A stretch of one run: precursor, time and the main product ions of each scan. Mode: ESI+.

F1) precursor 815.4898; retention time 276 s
| m/z | rel. int. |
|---|---|
| 815.4858 | 100 |
| 813.0078 | 16 |
| 813.5117 | 14 |
| 811.5034 | 8 |
| 812.0015 | 6 |
| 812.5043 | 6 |
| 133.0816 | 5 |
| 177.1106 | 3 |
| 265.1628 | 2 |
| 291.2309 | 2 |

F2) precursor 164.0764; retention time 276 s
| m/z | rel. int. |
|---|---|
| 105.0291 | 100 |
| 164.0763 | 32 |
| 106.0326 | 9 |

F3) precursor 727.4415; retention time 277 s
| m/z | rel. int. |
|---|---|
| 727.4348 | 100 |
| 724.9548 | 18 |
| 725.4567 | 13 |
| 177.1109 | 7 |
| 133.0824 | 7 |
| 89.0543 | 6 |
| 221.1381 | 5 |
| 724.4467 | 5 |
| 291.2320 | 5 |
| 723.9506 | 5 |

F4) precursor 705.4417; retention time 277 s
| m/z | rel. int. |
|---|---|
| 365.1361 | 100 |
| 366.1390 | 19 |

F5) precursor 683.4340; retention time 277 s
| m/z | rel. int. |
|---|---|
| 133.0822 | 100 |
| 680.9273 | 91 |
| 177.1102 | 83 |
| 365.1381 | 74 |
| 366.1408 | 72 |
| 681.4325 | 62 |
| 291.2331 | 39 |
| 679.9267 | 39 |
| 221.1359 | 38 |
| 338.1090 | 35 |

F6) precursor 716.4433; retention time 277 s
| m/z | rel. int. |
|---|---|
| 133.0833 | 100 |
| 177.1098 | 67 |
| 89.0545 | 66 |
| 713.9045 | 45 |
| 254.1428 | 31 |
| 713.4130 | 30 |
| 714.4114 | 30 |
| 291.2359 | 28 |
| 232.1299 | 27 |
| 166.0891 | 26 |

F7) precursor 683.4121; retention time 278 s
| m/z | rel. int. |
|---|---|
| 683.4081 | 100 |
| 680.9268 | 9 |
| 681.4298 | 8 |
| 133.0830 | 7 |
| 679.9251 | 6 |
| 177.1107 | 4 |
| 680.4237 | 4 |
| 365.1345 | 3 |
| 366.1395 | 3 |
| 221.1361 | 3 |

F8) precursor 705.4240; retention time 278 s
| m/z | rel. int. |
|---|---|
| 705.4225 | 100 |
| 365.1352 | 33 |
| 702.9406 | 10 |
| 703.4457 | 10 |
| 366.1422 | 7 |
| 701.9362 | 6 |
| 133.0831 | 5 |
| 702.4230 | 4 |
| 177.1104 | 3 |
| 89.0552 | 3 |

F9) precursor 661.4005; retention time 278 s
| m/z | rel. int. |
|---|---|
| 661.3953 | 100 |
| 658.9158 | 9 |
| 659.4197 | 7 |
| 133.0819 | 5 |
| 657.9120 | 5 |
| 177.1114 | 5 |
| 658.3997 | 4 |
| 89.0549 | 4 |
| 365.1355 | 3 |
| 291.2306 | 3 |

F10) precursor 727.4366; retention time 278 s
| m/z | rel. int. |
|---|---|
| 727.4355 | 100 |
| 724.9557 | 12 |
| 725.4568 | 12 |
| 133.0833 | 8 |
| 177.1111 | 7 |
| 723.9500 | 5 |
| 89.0545 | 4 |
| 724.4509 | 3 |
| 265.1662 | 3 |
| 725.3336 | 3 |

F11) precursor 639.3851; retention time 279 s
| m/z | rel. int. |
|---|---|
| 639.3812 | 100 |
| 636.9025 | 11 |
| 637.4056 | 8 |
| 636.3938 | 6 |
| 133.0823 | 6 |
| 635.9007 | 5 |
| 177.1112 | 4 |
| 89.0546 | 3 |
| 628.3881 | 2 |
| 221.1363 | 2 |

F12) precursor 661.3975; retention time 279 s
| m/z | rel. int. |
|---|---|
| 661.3953 | 100 |
| 658.9177 | 9 |
| 659.4183 | 8 |
| 657.9146 | 5 |
| 177.1096 | 4 |
| 133.0825 | 4 |
| 658.3959 | 3 |
| 221.1367 | 3 |
| 89.0551 | 3 |
| 365.1379 | 3 |

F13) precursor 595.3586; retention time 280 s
| m/z | rel. int. |
|---|---|
| 595.3543 | 100 |
| 177.1103 | 7 |
| 133.0821 | 6 |
| 592.8731 | 5 |
| 592.3569 | 5 |
| 89.0545 | 4 |
| 591.8802 | 4 |
| 593.3670 | 4 |
| 166.0884 | 3 |
| 291.2307 | 3 |

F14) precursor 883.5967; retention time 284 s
| m/z | rel. int. |
|---|---|
| 883.5955 | 100 |
| 881.5734 | 1 |
| 879.6435 | 1 |
| 880.6448 | 1 |
| 881.6245 | 1 |
| 133.0819 | 1 |
| 177.1066 | 1 |

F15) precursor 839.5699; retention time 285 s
| m/z | rel. int. |
|---|---|
| 839.5693 | 100 |
| 837.5483 | 1 |
| 835.6204 | 1 |
| 133.0818 | 1 |

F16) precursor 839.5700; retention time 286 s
| m/z | rel. int. |
|---|---|
| 839.5699 | 100 |
| 837.5485 | 1 |
| 835.6133 | 1 |
| 836.6139 | 1 |

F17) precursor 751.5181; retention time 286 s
| m/z | rel. int. |
|---|---|
| 751.5173 | 100 |
| 749.4996 | 2 |

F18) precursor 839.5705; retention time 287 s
| m/z | rel. int. |
|---|---|
| 839.5690 | 100 |
| 837.5516 | 1 |
| 835.6140 | 1 |
| 836.6254 | 1 |

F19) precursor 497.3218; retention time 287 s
| m/z | rel. int. |
|---|---|
| 497.3195 | 100 |
| 133.0823 | 11 |
| 89.0544 | 10 |
| 177.1102 | 7 |
| 494.3103 | 5 |
| 221.1356 | 3 |
| 494.8182 | 3 |
| 495.3887 | 3 |
| 327.1992 | 2 |
| 155.0970 | 2 |

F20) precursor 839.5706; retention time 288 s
| m/z | rel. int. |
|---|---|
| 839.5701 | 100 |
| 835.6165 | 1 |
| 836.6136 | 1 |
| 837.5542 | 1 |

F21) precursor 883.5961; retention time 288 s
| m/z | rel. int. |
|---|---|
| 883.5951 | 100 |
| 879.6376 | 1 |
| 880.6454 | 1 |

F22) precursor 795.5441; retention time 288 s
| m/z | rel. int. |
|---|---|
| 795.5436 | 100 |
| 791.5868 | 1 |

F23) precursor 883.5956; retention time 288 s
| m/z | rel. int. |
|---|---|
| 883.5963 | 100 |
| 879.6416 | 1 |
| 880.6469 | 1 |

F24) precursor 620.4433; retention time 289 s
| m/z | rel. int. |
|---|---|
| 620.4434 | 100 |
| 540.0067 | 4 |
| 617.4224 | 3 |
| 558.0161 | 2 |
| 477.9882 | 2 |
| 618.4336 | 2 |

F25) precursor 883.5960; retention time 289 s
| m/z | rel. int. |
|---|---|
| 883.5953 | 100 |
| 879.6423 | 1 |
| 880.6431 | 1 |

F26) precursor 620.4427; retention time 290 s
| m/z | rel. int. |
|---|---|
| 620.4427 | 100 |
| 540.0072 | 4 |

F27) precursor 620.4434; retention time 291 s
| m/z | rel. int. |
|---|---|
| 620.4426 | 100 |
| 540.0052 | 2 |

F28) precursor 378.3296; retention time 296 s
| m/z | rel. int. |
|---|---|
| 195.1210 | 100 |
| 133.0824 | 49 |
| 89.0551 | 45 |
| 378.3314 | 22 |
| 177.1115 | 15 |
| 85.0971 | 12 |
| 196.1247 | 10 |
| 113.1290 | 8 |
| 99.1128 | 7 |
| 151.0936 | 7 |

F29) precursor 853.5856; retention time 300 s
| m/z | rel. int. |
|---|---|
| 853.5859 | 100 |
| 245.1351 | 1 |
| 133.0853 | 1 |
| 849.6357 | 1 |
| 851.5264 | 1 |
| 89.0545 | 1 |
| 850.6381 | 1 |
| 341.3063 | 1 |

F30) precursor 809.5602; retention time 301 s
| m/z | rel. int. |
|---|---|
| 809.5587 | 100 |
| 805.6091 | 1 |

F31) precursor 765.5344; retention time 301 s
| m/z | rel. int. |
|---|---|
| 765.5332 | 100 |
| 761.5784 | 1 |
| 451.2629 | 1 |

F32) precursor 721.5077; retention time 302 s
| m/z | rel. int. |
|---|---|
| 721.5061 | 100 |
| 719.4948 | 1 |
| 719.4330 | 1 |

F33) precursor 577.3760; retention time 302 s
| m/z | rel. int. |
|---|---|
| 575.4125 | 100 |
| 577.3741 | 90 |
| 413.3789 | 6 |

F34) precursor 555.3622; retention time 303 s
| m/z | rel. int. |
|---|---|
| 555.3616 | 100 |
| 133.0825 | 6 |
| 89.0544 | 5 |
| 177.1103 | 3 |
| 552.3551 | 1 |
| 221.1377 | 1 |
| 552.8697 | 1 |
| 544.3710 | 1 |
| 544.8685 | 1 |
| 371.2312 | 1 |

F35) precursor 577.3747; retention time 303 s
| m/z | rel. int. |
|---|---|
| 577.3739 | 100 |
| 575.4136 | 69 |
| 413.3792 | 10 |
| 414.3793 | 3 |
| 89.0556 | 3 |
| 133.0808 | 3 |

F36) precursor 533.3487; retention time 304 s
| m/z | rel. int. |
|---|---|
| 533.3481 | 100 |
| 531.3864 | 34 |
| 133.0826 | 4 |
| 89.0550 | 4 |
| 177.1099 | 3 |

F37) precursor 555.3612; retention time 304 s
| m/z | rel. int. |
|---|---|
| 555.3615 | 100 |
| 133.0830 | 3 |
| 177.1087 | 2 |
| 89.0554 | 2 |
| 553.3734 | 1 |
| 552.8604 | 1 |
| 552.3549 | 1 |
| 371.2278 | 1 |
| 525.2850 | 1 |
| 481.2625 | 1 |

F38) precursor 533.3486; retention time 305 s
| m/z | rel. int. |
|---|---|
| 533.3479 | 100 |
| 531.3845 | 17 |
| 89.0549 | 3 |
| 133.0831 | 3 |
| 177.1098 | 2 |
| 530.8433 | 2 |
| 530.3441 | 1 |
| 522.8598 | 1 |
| 525.2860 | 1 |
| 305.1535 | 1 |

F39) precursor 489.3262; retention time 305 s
| m/z | rel. int. |
|---|---|
| 489.3218 | 100 |
| 487.3604 | 19 |
| 469.3318 | 11 |
| 133.0829 | 8 |
| 89.0546 | 6 |
| 177.1114 | 4 |
| 470.3391 | 3 |
| 199.1242 | 1 |
| 239.1499 | 1 |
| 486.3131 | 1 |

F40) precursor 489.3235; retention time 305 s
| m/z | rel. int. |
|---|---|
| 489.3219 | 100 |
| 469.3300 | 16 |
| 487.3573 | 9 |
| 133.0832 | 5 |
| 89.0545 | 4 |
| 177.1096 | 4 |
| 470.3338 | 4 |
| 423.3265 | 2 |
| 486.3262 | 1 |
| 155.0959 | 1 |

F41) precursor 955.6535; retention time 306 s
| m/z | rel. int. |
|---|---|
| 955.6525 | 100 |
| 951.6973 | 2 |
| 952.7065 | 1 |

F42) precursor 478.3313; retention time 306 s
| m/z | rel. int. |
|---|---|
| 89.0547 | 100 |
| 133.0833 | 90 |
| 177.1094 | 47 |
| 437.2373 | 40 |
| 451.2529 | 37 |
| 144.0733 | 37 |
| 166.0872 | 27 |
| 261.1292 | 27 |
| 349.1845 | 27 |
| 188.1030 | 26 |

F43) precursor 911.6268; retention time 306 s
| m/z | rel. int. |
|---|---|
| 911.6268 | 100 |
| 907.6671 | 1 |
| 133.0826 | 1 |

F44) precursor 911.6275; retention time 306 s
| m/z | rel. int. |
|---|---|
| 911.6269 | 100 |
| 907.6744 | 2 |
| 908.6760 | 1 |

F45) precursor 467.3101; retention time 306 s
| m/z | rel. int. |
|---|---|
| 467.3093 | 100 |
| 133.0826 | 5 |
| 89.0544 | 4 |
| 464.8058 | 1 |
| 177.1115 | 1 |
| 464.2984 | 1 |
| 221.1401 | 1 |
| 465.3011 | 1 |
| 155.0978 | 1 |
| 195.1229 | 1 |

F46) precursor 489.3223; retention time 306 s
| m/z | rel. int. |
|---|---|
| 489.3223 | 100 |
| 487.3598 | 31 |
| 469.3323 | 10 |
| 470.3322 | 3 |
| 133.0838 | 2 |
| 89.0549 | 2 |
| 486.3222 | 2 |
| 423.3305 | 1 |

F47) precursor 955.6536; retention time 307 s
| m/z | rel. int. |
|---|---|
| 955.6534 | 100 |
| 397.3444 | 1 |
| 951.6931 | 1 |
| 953.5759 | 1 |
| 952.6918 | 1 |
| 133.0811 | 1 |
| 577.4091 | 1 |
| 867.6003 | 1 |
| 953.6396 | 1 |
| 952.6163 | 1 |

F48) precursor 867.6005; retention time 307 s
| m/z | rel. int. |
|---|---|
| 867.6014 | 100 |
| 863.6450 | 1 |

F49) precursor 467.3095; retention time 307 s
| m/z | rel. int. |
|---|---|
| 467.3094 | 100 |
| 89.0548 | 3 |
| 133.0828 | 2 |
| 464.3039 | 1 |
| 177.1117 | 1 |
| 465.3796 | 1 |
| 464.7968 | 1 |
| 465.2952 | 1 |
| 239.1497 | 1 |
| 124.0763 | 1 |

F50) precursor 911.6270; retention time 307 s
| m/z | rel. int. |
|---|---|
| 911.6260 | 100 |
| 907.6713 | 1 |
| 909.5811 | 1 |
| 908.6821 | 1 |
| 909.6103 | 1 |

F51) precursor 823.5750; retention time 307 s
| m/z | rel. int. |
|---|---|
| 823.5752 | 100 |
| 819.6149 | 1 |

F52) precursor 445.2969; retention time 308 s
| m/z | rel. int. |
|---|---|
| 445.2964 | 100 |
| 443.3347 | 48 |
| 133.0823 | 4 |
| 89.0550 | 3 |

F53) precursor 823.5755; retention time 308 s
| m/z | rel. int. |
|---|---|
| 823.5748 | 100 |
| 819.6218 | 1 |

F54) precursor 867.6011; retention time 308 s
| m/z | rel. int. |
|---|---|
| 867.6008 | 100 |
| 863.6432 | 1 |

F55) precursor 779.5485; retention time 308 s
| m/z | rel. int. |
|---|---|
| 779.5484 | 100 |
| 775.5981 | 1 |

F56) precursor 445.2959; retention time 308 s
| m/z | rel. int. |
|---|---|
| 445.2961 | 100 |
| 443.3339 | 62 |
| 133.0835 | 3 |

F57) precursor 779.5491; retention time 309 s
| m/z | rel. int. |
|---|---|
| 779.5481 | 100 |
| 775.5917 | 1 |

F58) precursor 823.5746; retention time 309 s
| m/z | rel. int. |
|---|---|
| 823.5756 | 100 |

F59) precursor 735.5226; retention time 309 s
| m/z | rel. int. |
|---|---|
| 735.5231 | 100 |
| 733.4596 | 1 |

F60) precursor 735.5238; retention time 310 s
| m/z | rel. int. |
|---|---|
| 735.5228 | 100 |
| 733.4515 | 1 |

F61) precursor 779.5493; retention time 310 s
| m/z | rel. int. |
|---|---|
| 779.5489 | 100 |

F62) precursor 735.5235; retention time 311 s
| m/z | rel. int. |
|---|---|
| 735.5234 | 100 |
| 733.4489 | 1 |

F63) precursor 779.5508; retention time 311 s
| m/z | rel. int. |
|---|---|
| 779.5493 | 100 |
| 177.1076 | 1 |
| 776.4898 | 1 |
| 89.0549 | 1 |

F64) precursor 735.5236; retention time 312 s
| m/z | rel. int. |
|---|---|
| 735.5222 | 100 |
| 733.4374 | 1 |

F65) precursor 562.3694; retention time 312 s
| m/z | rel. int. |
|---|---|
| 562.3690 | 100 |
| 559.4179 | 80 |
| 560.4220 | 35 |

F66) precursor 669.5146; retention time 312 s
| m/z | rel. int. |
|---|---|
| 133.0825 | 100 |
| 89.0545 | 73 |
| 669.5133 | 48 |
| 327.2026 | 43 |
| 177.1106 | 35 |
| 283.1740 | 28 |
| 221.1328 | 19 |
| 134.0857 | 15 |
| 667.4488 | 14 |
| 666.4596 | 14 |

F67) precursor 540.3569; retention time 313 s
| m/z | rel. int. |
|---|---|
| 540.3555 | 100 |
| 133.0824 | 4 |
| 89.0546 | 4 |
| 537.3907 | 1 |
| 537.4244 | 1 |
| 538.4441 | 1 |
| 393.2256 | 1 |
| 327.1945 | 1 |
| 177.1091 | 1 |
| 283.1783 | 1 |

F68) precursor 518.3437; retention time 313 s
| m/z | rel. int. |
|---|---|
| 518.3442 | 100 |
| 515.3931 | 42 |
| 516.3963 | 19 |
| 89.0539 | 3 |

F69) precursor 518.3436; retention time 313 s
| m/z | rel. int. |
|---|---|
| 518.3436 | 100 |
| 515.3910 | 40 |
| 516.3938 | 17 |
| 133.0818 | 2 |

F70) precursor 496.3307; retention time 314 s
| m/z | rel. int. |
|---|---|
| 496.3299 | 100 |
| 133.0836 | 2 |
| 89.0552 | 2 |
| 103.0713 | 1 |
| 493.3346 | 1 |
| 177.1090 | 1 |
| 305.1559 | 1 |
| 451.2543 | 1 |
| 188.1032 | 1 |
| 283.1709 | 1 |

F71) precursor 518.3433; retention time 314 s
| m/z | rel. int. |
|---|---|
| 515.3920 | 100 |
| 516.3950 | 45 |
| 518.3439 | 43 |

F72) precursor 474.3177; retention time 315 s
| m/z | rel. int. |
|---|---|
| 474.3172 | 100 |
| 471.3649 | 29 |
| 472.3711 | 15 |
| 133.0834 | 3 |
| 89.0549 | 3 |
| 455.3527 | 3 |
| 437.3397 | 3 |
| 456.3551 | 2 |
| 471.2365 | 1 |
| 177.1097 | 1 |

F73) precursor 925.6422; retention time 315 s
| m/z | rel. int. |
|---|---|
| 925.6417 | 100 |
| 922.6888 | 1 |
| 921.6825 | 1 |
| 923.6143 | 1 |

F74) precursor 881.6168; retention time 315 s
| m/z | rel. int. |
|---|---|
| 881.6163 | 100 |
| 877.6633 | 1 |
| 878.5910 | 1 |
| 879.5740 | 1 |
| 877.5792 | 1 |
| 878.6685 | 1 |

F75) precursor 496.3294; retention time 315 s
| m/z | rel. int. |
|---|---|
| 496.3291 | 100 |
| 493.3336 | 6 |
| 103.0696 | 5 |
| 133.0832 | 4 |
| 494.3376 | 4 |
| 89.0543 | 2 |
| 121.0822 | 2 |
| 166.0865 | 1 |
| 147.1009 | 1 |
| 111.1132 | 1 |

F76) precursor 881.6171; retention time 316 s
| m/z | rel. int. |
|---|---|
| 881.6165 | 100 |
| 878.6654 | 1 |
| 877.6676 | 1 |
| 878.5763 | 1 |
| 879.6066 | 1 |

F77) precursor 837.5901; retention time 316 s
| m/z | rel. int. |
|---|---|
| 837.5910 | 100 |
| 833.5355 | 1 |
| 835.5596 | 1 |
| 835.5279 | 1 |
| 834.5582 | 1 |

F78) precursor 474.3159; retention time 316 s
| m/z | rel. int. |
|---|---|
| 474.3151 | 100 |
| 471.3652 | 95 |
| 472.3696 | 43 |
| 411.3243 | 6 |
| 89.0537 | 4 |

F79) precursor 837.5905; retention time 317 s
| m/z | rel. int. |
|---|---|
| 837.5903 | 100 |
| 834.6486 | 1 |
| 833.6345 | 1 |

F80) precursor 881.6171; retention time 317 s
| m/z | rel. int. |
|---|---|
| 881.6166 | 100 |
| 877.6583 | 1 |
| 877.5687 | 1 |
| 879.5831 | 1 |
| 133.0825 | 1 |

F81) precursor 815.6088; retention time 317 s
| m/z | rel. int. |
|---|---|
| 133.0827 | 100 |
| 815.6119 | 64 |
| 177.1105 | 46 |
| 89.0551 | 36 |
| 327.2045 | 26 |
| 147.1026 | 25 |
| 385.2479 | 23 |
| 813.5089 | 23 |
| 812.5183 | 20 |
| 221.1358 | 20 |

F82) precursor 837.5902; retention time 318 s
| m/z | rel. int. |
|---|---|
| 837.5911 | 100 |
| 833.6381 | 1 |
| 834.5797 | 1 |

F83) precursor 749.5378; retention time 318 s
| m/z | rel. int. |
|---|---|
| 749.5394 | 100 |
| 747.4874 | 2 |
| 746.5098 | 1 |
| 745.5015 | 1 |

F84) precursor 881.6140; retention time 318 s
| m/z | rel. int. |
|---|---|
| 881.6165 | 100 |
| 877.5796 | 2 |
| 878.5778 | 1 |
| 878.8683 | 1 |
| 793.5499 | 1 |
| 879.5377 | 1 |
| 210.1230 | 1 |
| 265.1654 | 1 |
| 879.5872 | 1 |
| 89.0533 | 1 |

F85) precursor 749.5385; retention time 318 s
| m/z | rel. int. |
|---|---|
| 749.5380 | 100 |
| 747.5138 | 1 |
| 747.4699 | 1 |
| 746.5142 | 1 |

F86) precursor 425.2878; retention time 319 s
| m/z | rel. int. |
|---|---|
| 425.2878 | 100 |

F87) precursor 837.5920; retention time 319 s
| m/z | rel. int. |
|---|---|
| 837.5897 | 100 |
| 835.5394 | 1 |
| 833.5557 | 1 |
| 834.5620 | 1 |
| 261.1316 | 1 |
| 515.2585 | 1 |
| 835.5982 | 1 |
| 833.6404 | 1 |
| 834.5006 | 1 |
| 337.1050 | 1 |

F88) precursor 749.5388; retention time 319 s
| m/z | rel. int. |
|---|---|
| 749.5386 | 100 |
| 746.5044 | 1 |

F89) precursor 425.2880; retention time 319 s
| m/z | rel. int. |
|---|---|
| 425.2872 | 100 |
| 326.2763 | 1 |
| 285.1906 | 1 |
| 95.0798 | 1 |
| 365.3347 | 1 |
| 81.0657 | 1 |
| 231.2047 | 1 |
| 193.1203 | 1 |
| 189.1174 | 1 |
| 83.0708 | 1 |

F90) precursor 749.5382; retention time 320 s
| m/z | rel. int. |
|---|---|
| 749.5385 | 100 |
| 747.5171 | 1 |
| 746.5185 | 1 |

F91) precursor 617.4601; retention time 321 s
| m/z | rel. int. |
|---|---|
| 617.4606 | 100 |
| 540.0062 | 4 |
| 615.4255 | 2 |
| 477.9853 | 1 |
| 614.4376 | 1 |
| 289.9433 | 1 |
| 393.9677 | 1 |
| 413.9733 | 1 |
| 475.9911 | 1 |
| 455.9898 | 1 |

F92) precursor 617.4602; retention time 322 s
| m/z | rel. int. |
|---|---|
| 617.4601 | 100 |
| 540.0084 | 2 |
| 615.4290 | 1 |
| 558.0147 | 1 |
| 477.9934 | 1 |
| 614.4232 | 1 |

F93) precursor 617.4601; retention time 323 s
| m/z | rel. int. |
|---|---|
| 617.4597 | 100 |
| 540.0093 | 2 |
| 614.4332 | 1 |
| 477.9902 | 1 |
| 615.4254 | 1 |
| 615.4435 | 1 |
| 558.0177 | 1 |
| 393.9654 | 1 |

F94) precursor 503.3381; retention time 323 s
| m/z | rel. int. |
|---|---|
| 503.3371 | 100 |
| 501.3774 | 10 |
| 500.3814 | 5 |
| 481.3307 | 3 |
| 215.1229 | 3 |
| 161.1168 | 2 |
| 103.0702 | 2 |
| 133.0811 | 2 |
| 206.1322 | 2 |
| 195.1063 | 2 |

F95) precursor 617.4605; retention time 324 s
| m/z | rel. int. |
|---|---|
| 617.4602 | 100 |
| 540.0059 | 5 |
| 615.4330 | 2 |
| 614.4244 | 1 |
| 558.0120 | 1 |
| 477.9899 | 1 |
| 455.9833 | 1 |
| 331.9547 | 1 |
| 475.9873 | 1 |
| 317.1733 | 1 |

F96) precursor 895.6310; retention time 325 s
| m/z | rel. int. |
|---|---|
| 895.6330 | 100 |
| 893.5892 | 4 |
| 551.3307 | 3 |
| 891.5988 | 2 |
| 552.3246 | 2 |
| 891.6702 | 2 |
| 892.6091 | 2 |
| 891.5217 | 1 |
| 521.3348 | 1 |
| 521.3806 | 1 |

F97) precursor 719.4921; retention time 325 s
| m/z | rel. int. |
|---|---|
| 719.4897 | 100 |
| 717.5059 | 13 |
| 716.9529 | 12 |
| 717.4651 | 12 |
| 716.4602 | 11 |
| 715.4841 | 4 |
| 717.9794 | 3 |
| 349.2717 | 3 |
| 395.2791 | 3 |
| 347.2548 | 2 |

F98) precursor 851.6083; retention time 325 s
| m/z | rel. int. |
|---|---|
| 851.6065 | 100 |
| 395.2735 | 3 |
| 481.3311 | 3 |
| 849.5884 | 3 |
| 849.5400 | 2 |
| 475.3428 | 2 |
| 848.5474 | 1 |
| 847.6119 | 1 |
| 89.0571 | 1 |
| 847.5608 | 1 |

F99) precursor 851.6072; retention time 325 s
| m/z | rel. int. |
|---|---|
| 851.6052 | 100 |
| 849.5846 | 4 |
| 847.5283 | 2 |
| 477.3535 | 2 |
| 847.5779 | 1 |
| 395.2830 | 1 |
| 481.3293 | 1 |
| 848.5741 | 1 |
| 848.6519 | 1 |
| 177.1096 | 1 |

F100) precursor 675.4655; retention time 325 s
| m/z | rel. int. |
|---|---|
| 675.4676 | 100 |
| 365.1367 | 17 |
| 673.4796 | 7 |
| 337.1053 | 7 |
| 672.4736 | 4 |
| 672.9420 | 3 |
| 366.1384 | 2 |
| 338.1130 | 2 |
| 673.7508 | 2 |
| 177.1072 | 2 |

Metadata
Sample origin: Homo sapiens
Acquired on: maXis
Sample: material: skin; clinical group: healthy
Dataset: DrugMetabolism
